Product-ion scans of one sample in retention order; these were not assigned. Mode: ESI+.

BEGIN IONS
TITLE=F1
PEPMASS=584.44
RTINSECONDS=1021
227.2005 999
228.2039 158
505.3182 89
420.9633 41
241.1432 38
173.0597 37
453.2044 29
461.2343 28
365.1505 27
197.1174 27
506.3198 25
567.2675 25
481.2649 24
582.3082 24
409.1755 24
253.1409 23
437.2446 23
492.9836 23
167.0702 23
549.2937 21
277.0956 21
177.1128 20
END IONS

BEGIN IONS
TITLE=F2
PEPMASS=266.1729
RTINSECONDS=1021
165.0070 999
100.9915 470
146.9964 405
183.0176 378
84.9603 293
175.9766 290
191.0225 187
90.9483 177
56.9656 164
116.9637 160
119.0019 145
174.9913 139
128.9861 138
72.9378 131
98.9759 129
193.0020 122
148.9896 116
193.9869 115
266.1722 102
149.9610 99
130.9792 94
149.0121 92
END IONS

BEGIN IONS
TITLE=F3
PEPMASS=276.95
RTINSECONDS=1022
191.0226 999
165.0070 611
149.0233 515
209.0331 320
237.0279 306
203.0226 261
146.9964 261
183.0177 228
100.9914 216
173.0120 202
189.0064 158
219.0174 135
221.0330 131
207.0143 123
145.0172 121
143.0128 108
84.9602 101
177.0050 100
161.0234 95
98.9758 95
231.0538 92
186.0072 91
END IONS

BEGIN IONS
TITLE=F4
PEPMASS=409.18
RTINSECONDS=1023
409.1843 999
407.2258 86
245.0698 67
135.0030 44
292.9850 44
263.0806 42
365.0049 35
139.0502 32
336.9615 28
389.2442 26
334.9622 25
253.1411 25
173.0596 25
261.9446 24
265.9385 23
346.9950 22
309.1306 22
280.9905 21
338.9572 21
339.2208 20
274.9755 19
268.9402 18
END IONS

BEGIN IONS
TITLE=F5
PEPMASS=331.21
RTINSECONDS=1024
98.9847 999
331.2094 214
245.0695 187
263.0801 122
174.9921 78
176.9891 69
259.0100 36
203.0224 29
221.0329 22
329.2079 21
END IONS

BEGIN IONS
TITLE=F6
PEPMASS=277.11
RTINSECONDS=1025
149.0233 999
191.0226 477
165.0070 293
146.9964 196
237.0280 162
203.0224 155
209.0332 155
173.0122 144
100.9914 124
189.0063 113
189.9922 100
183.0179 88
207.0144 80
219.0158 73
143.0130 72
221.0330 70
163.9766 67
98.9759 66
128.9860 62
205.0156 59
145.0172 58
84.9603 55
END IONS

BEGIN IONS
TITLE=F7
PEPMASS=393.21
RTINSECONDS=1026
393.2094 999
149.0233 320
365.0627 144
231.0534 121
113.0600 76
245.0694 73
380.0866 48
249.0638 47
263.0802 44
320.9812 42
150.0269 38
358.0685 37
288.0083 30
300.9301 30
135.0031 29
143.8819 28
233.0480 28
227.2006 27
287.0082 26
391.1633 23
150.9768 16
299.0041 16
END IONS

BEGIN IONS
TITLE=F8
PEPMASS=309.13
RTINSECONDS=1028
191.0227 999
237.0280 489
165.0070 416
209.0331 326
309.1312 284
173.0121 242
146.9964 210
100.9914 175
219.0175 173
221.0331 161
183.0177 157
239.0438 132
175.0278 88
145.0172 82
149.0122 81
174.9915 73
128.9859 72
143.8818 70
131.0017 70
192.0261 67
250.1774 66
193.0022 61
END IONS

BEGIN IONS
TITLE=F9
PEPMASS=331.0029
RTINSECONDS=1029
98.9847 999
245.0695 109
263.0801 71
203.0227 61
221.0332 33
186.9892 25
END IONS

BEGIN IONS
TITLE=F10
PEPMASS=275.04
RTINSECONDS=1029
273.1669 999
203.0226 552
221.0331 294
204.0176 205
186.0072 201
231.0541 171
165.0070 160
191.0227 151
185.0120 142
237.0279 115
84.9603 110
205.0746 100
204.9334 90
259.0099 84
249.0647 80
100.9915 79
146.9963 70
183.0178 65
223.0848 60
187.0267 58
186.9895 56
259.0848 56
END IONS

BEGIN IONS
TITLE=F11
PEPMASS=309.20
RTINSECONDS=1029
191.0225 999
237.0278 487
165.0070 464
148.9896 394
209.0331 390
220.0029 291
179.9715 226
183.0177 224
165.9923 221
175.9765 216
163.9766 200
233.0473 186
146.9961 185
219.0161 175
161.9972 172
190.0288 164
191.0004 163
100.9914 152
173.0120 148
206.0233 145
90.9482 145
239.0437 142
END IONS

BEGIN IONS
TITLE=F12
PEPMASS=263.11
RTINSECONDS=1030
175.9765 999
204.0078 645
193.9869 600
165.0070 522
191.0226 503
193.0020 460
90.9482 384
116.9636 374
174.0337 355
174.9915 334
185.9971 329
148.9896 328
130.9791 265
183.0178 219
146.9962 215
237.0278 210
134.9741 204
221.9817 201
84.9603 195
131.9871 190
261.1302 182
209.0330 179
END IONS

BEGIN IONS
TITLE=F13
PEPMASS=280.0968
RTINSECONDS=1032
179.0001 999
118.9428 481
160.9894 473
149.0233 393
136.9532 385
165.0070 93
90.9482 74
180.0025 73
57.0707 69
191.0225 53
100.9914 47
177.0049 42
151.9766 39
146.9962 38
150.0267 38
72.9378 38
183.0176 33
116.9637 32
161.9919 30
226.8935 30
148.9902 29
131.9871 26
END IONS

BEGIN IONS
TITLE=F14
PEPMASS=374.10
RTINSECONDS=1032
286.0097 999
287.0068 875
285.0094 579
356.0701 257
357.0674 240
288.0068 188
269.9774 119
270.9753 105
300.0618 95
301.0594 77
358.0663 70
268.9751 66
289.0052 64
245.0689 43
343.0806 40
299.0616 39
167.0555 39
267.9988 34
305.0167 33
304.0198 30
355.0690 29
263.0805 29
END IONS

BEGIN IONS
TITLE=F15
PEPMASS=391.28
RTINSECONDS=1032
149.0234 999
357.0677 333
356.0701 331
286.0096 321
287.0070 314
245.9819 203
285.0092 192
299.0614 145
263.9923 135
223.0635 134
225.0425 120
358.0680 112
167.0340 92
150.0267 87
218.9951 69
167.0555 65
261.0420 65
301.0600 61
260.0336 59
300.0616 58
288.0043 58
246.9872 53
END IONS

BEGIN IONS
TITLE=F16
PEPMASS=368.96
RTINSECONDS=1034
73.0475 999
285.0094 867
91.0580 799
299.0613 143
268.9780 123
167.0555 52
266.9985 41
303.0199 25
75.0267 25
61.0112 24
355.0695 24
149.0449 23
END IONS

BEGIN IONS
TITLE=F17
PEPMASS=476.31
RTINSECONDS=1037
133.0861 999
171.1017 440
177.1123 292
299.0614 247
239.0945 237
225.0427 224
253.1409 217
173.0598 210
231.1586 198
315.1620 196
189.1122 164
167.0549 155
357.2088 127
147.0653 117
333.1732 101
329.1775 96
135.0805 80
175.0755 75
313.2037 73
355.0685 72
295.1699 72
134.0893 71
END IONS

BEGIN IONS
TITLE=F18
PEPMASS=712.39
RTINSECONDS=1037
255.1378 999
209.1326 420
457.1832 359
239.1271 275
301.1436 262
327.1586 234
219.1011 219
241.1425 192
256.1413 191
237.1276 189
197.1172 173
345.1697 147
199.0754 145
211.1485 131
265.1223 97
285.1108 96
413.1968 90
458.1863 87
381.1879 82
215.1069 79
367.2142 78
213.0909 71
END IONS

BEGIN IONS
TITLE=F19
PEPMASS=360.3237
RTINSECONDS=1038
57.0707 999
86.0971 924
153.0912 916
85.0291 893
132.1021 782
218.9951 778
203.0226 736
127.0393 714
71.0863 709
89.0604 691
263.0809 674
81.0706 658
95.0863 626
245.0693 615
109.1017 592
261.0414 585
173.0596 561
232.0758 552
69.0706 524
105.0339 515
221.0330 489
85.1017 483
END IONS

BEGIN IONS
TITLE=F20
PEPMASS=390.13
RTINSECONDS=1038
285.0094 999
149.0233 909
355.0696 873
356.0700 418
286.0096 337
357.0675 307
287.0069 240
299.0612 214
223.0636 203
245.9818 200
225.0425 150
268.9775 116
263.9925 111
167.0555 91
358.0677 87
167.0337 83
133.0860 78
300.0618 74
150.0267 63
218.9946 57
261.0409 57
260.0336 56
END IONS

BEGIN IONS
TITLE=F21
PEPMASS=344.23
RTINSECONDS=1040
98.9846 999
174.9921 491
133.0860 105
176.9890 101
240.2320 93
251.0000 89
252.9969 50
138.1277 48
114.0917 27
177.1121 26
116.0709 22
END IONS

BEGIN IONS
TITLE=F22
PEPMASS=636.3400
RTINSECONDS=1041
337.1428 999
293.1164 948
247.1116 874
265.1220 679
217.0860 370
177.1126 244
338.1467 227
294.1197 224
175.0765 188
248.1149 186
239.1282 147
266.1252 147
197.1178 140
179.1067 120
285.1108 112
241.1442 106
634.4195 83
195.0807 83
197.0968 79
211.1484 72
195.1020 67
367.2118 65
END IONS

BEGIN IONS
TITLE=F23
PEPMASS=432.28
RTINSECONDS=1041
135.0805 999
133.0861 727
120.0891 228
177.1122 186
311.2943 178
413.0768 171
329.1777 158
285.0092 149
129.0547 132
136.0838 105
315.1614 102
147.0652 100
355.0698 90
208.9534 81
333.1722 76
347.1883 74
210.9502 69
233.0474 69
258.0908 65
173.0600 59
133.0654 59
414.0800 56
END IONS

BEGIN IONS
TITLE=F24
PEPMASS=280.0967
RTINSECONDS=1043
179.0001 999
118.9428 528
160.9894 491
136.9532 334
149.0233 327
180.0025 70
90.9482 62
57.0707 54
177.0049 40
72.9378 35
150.0267 33
161.9917 33
197.0106 31
148.9902 27
116.9636 24
116.9476 24
131.9871 22
89.9404 22
226.8934 22
130.9791 21
158.9940 21
END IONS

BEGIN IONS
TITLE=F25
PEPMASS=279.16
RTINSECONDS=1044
179.0000 999
160.9894 467
149.0233 314
118.9427 155
136.9531 91
180.0024 65
177.0050 50
150.0266 30
161.9918 28
197.0105 28
158.9942 24
90.9481 24
116.9636 23
END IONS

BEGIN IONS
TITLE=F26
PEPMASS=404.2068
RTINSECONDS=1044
105.0703 999
121.0650 528
69.0343 158
106.0735 100
129.0548 85
119.0494 77
93.0704 74
111.0444 61
147.0652 56
122.0684 50
83.0497 47
373.0914 41
85.0290 35
113.0601 27
89.0603 24
81.0340 23
225.0430 22
87.0446 22
57.0343 22
99.0446 20
END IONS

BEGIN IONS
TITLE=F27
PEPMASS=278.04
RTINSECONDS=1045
179.0000 999
160.9894 476
149.0233 372
118.9427 141
136.9531 86
177.0049 62
197.0106 32
150.0265 28
158.9943 27
90.9482 25
176.9848 22
116.9636 21
END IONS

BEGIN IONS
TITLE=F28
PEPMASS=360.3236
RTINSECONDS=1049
57.0707 999
218.9951 998
81.0705 805
95.0861 723
71.0863 710
261.0418 708
69.0706 621
72.9378 615
55.9353 610
109.1015 605
74.0608 596
83.0862 594
89.0602 584
259.9977 524
151.0755 522
133.0648 502
276.0295 501
90.9483 489
191.1433 474
86.0970 454
132.1020 446
85.1018 444
END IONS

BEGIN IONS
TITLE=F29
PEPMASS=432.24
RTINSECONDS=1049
135.0805 999
133.0860 670
120.0890 220
177.1122 180
285.0091 143
129.0547 120
329.1777 116
413.0766 110
136.0837 100
147.0652 100
311.2937 84
355.0700 77
306.8588 77
333.1715 73
208.9532 70
315.1617 68
133.0650 67
210.9504 57
233.0469 53
281.1391 51
173.0599 51
347.8985 51
END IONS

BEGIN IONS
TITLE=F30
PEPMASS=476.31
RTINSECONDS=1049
133.0860 999
177.1122 300
171.1016 271
299.0615 219
239.0944 199
225.0426 177
315.1611 176
357.2084 170
173.0597 163
231.1583 138
167.0554 130
135.0806 97
295.1705 93
189.1122 90
175.0753 85
253.1405 80
329.1768 80
333.1720 74
147.0652 70
134.0893 63
355.0695 63
221.0825 54
END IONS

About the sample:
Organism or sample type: Theonella swinhoei
Acquired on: Q Exactive
Preparation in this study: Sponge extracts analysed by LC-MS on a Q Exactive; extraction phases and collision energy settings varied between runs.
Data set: Theonella swinhoei (white chemotype)
Accession: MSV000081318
